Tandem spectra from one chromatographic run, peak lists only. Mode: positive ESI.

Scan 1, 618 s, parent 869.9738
88.1107 17
441.3015 75
583.2527 86
774.5408 41
782.5674 100
839.7031 86
839.7266 78
852.7411 26

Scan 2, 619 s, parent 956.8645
88.1131 1
102.1283 11
291.2321 10
347.2514 1
347.2718 1
575.5026 3
599.4930 1
599.5172 1
631.5258 13
655.4866 5
655.5020 1
673.4940 1
840.7186 1
863.5317 2
867.5822 2
896.5365 2
939.7606 100
956.8597 54

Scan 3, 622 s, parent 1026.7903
207.0315 1
221.0827 2
223.0632 3
267.0001 5
268.9813 1
281.0511 12
282.0497 2
285.0082 2
295.1004 1
297.0821 4
299.0609 3
341.0174 12
342.0181 2
355.0699 41
356.0705 8
359.0285 2
369.1226 1
371.1014 39
372.1022 8
415.0378 1
429.0881 22
430.0894 6
445.1206 21
446.1218 5
503.1081 6
504.1086 2
519.1365 3
1026.7932 100

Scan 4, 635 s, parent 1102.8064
266.9952 4
268.9944 4
281.0482 7
341.0201 4
355.0671 18
356.0699 9
357.0658 8
371.1006 13
372.1058 10
373.1014 12
429.0885 12
430.0925 9
431.0861 7
445.1051 5
445.1186 8
446.1259 10
447.1117 7
856.7462 5
953.6320 4
1007.5797 10
1021.6292 4
1037.6373 5
1037.6854 5
1039.6536 4
1040.6617 4
1067.7065 8
1085.7090 10
1102.8098 100

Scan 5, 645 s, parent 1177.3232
147.0654 1
281.0447 11
283.0475 4
299.0722 1
341.0175 1
355.0674 22
355.0789 10
356.0678 12
357.0679 24
358.0737 9
359.0665 1
371.0865 16
373.1033 11
429.0905 14
430.0844 5
431.0778 9
445.1318 4
446.1083 5
446.1389 21
447.1111 4
447.1251 3
503.1071 3
504.1096 1
553.4601 6
1177.3295 100

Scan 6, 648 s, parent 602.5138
88.1126 66
525.2236 12
602.5159 100

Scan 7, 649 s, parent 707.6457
59.0645 34
69.0764 3
232.2163 3
409.3789 12
410.3900 5
610.5278 11
647.5453 9
665.2555 9
707.6431 100

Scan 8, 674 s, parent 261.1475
98.9755 100
99.9794 26
113.0577 4
116.9858 10
119.0927 5
140.0009 30
141.0048 23
141.0380 8
141.0495 6
158.0108 4
158.9964 25
159.0145 10
159.0311 12
159.0418 6
159.9730 4
160.0001 30
160.0350 8
178.0458 9
180.9756 8
200.9979 5
201.0270 13
201.0598 10
219.0280 5
219.0515 5
220.0512 7
226.1785 5
227.1723 5
242.9747 7

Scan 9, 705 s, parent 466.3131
88.1132 100
386.2940 4
406.0248 8
406.0604 33
431.0903 21
433.0808 4
449.1100 4

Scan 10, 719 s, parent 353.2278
74.1023 1
88.1108 1
102.1305 1
107.9643 1
128.9554 1
149.0217 1
173.0099 1
178.9976 1
225.1119 1
232.9206 2
232.9770 1
250.9372 1
261.0781 1
262.0907 1
267.0448 1
267.9388 1
274.9878 1
292.8823 1
292.9535 1
293.0004 2
293.0761 1
293.0893 1
312.1282 1
317.0206 1
318.1524 1
335.2551 1
336.3236 3
353.2292 100

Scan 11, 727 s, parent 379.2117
71.0866 1
88.1139 4
98.9761 6
101.0597 2
102.1282 5
149.0226 75
154.9311 6
172.9437 12
214.9293 2
214.9534 100
214.9750 7
232.9662 12
256.9633 25
257.0012 10
257.9705 10
258.9619 69
275.0069 13
276.9823 36
292.9612 3
300.8821 23
318.9173 3
318.9677 3
319.0133 25

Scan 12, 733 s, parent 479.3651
88.1130 100
89.1162 22

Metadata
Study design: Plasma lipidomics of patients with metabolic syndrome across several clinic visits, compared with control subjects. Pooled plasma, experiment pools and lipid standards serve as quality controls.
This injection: run type: pooled QC
Data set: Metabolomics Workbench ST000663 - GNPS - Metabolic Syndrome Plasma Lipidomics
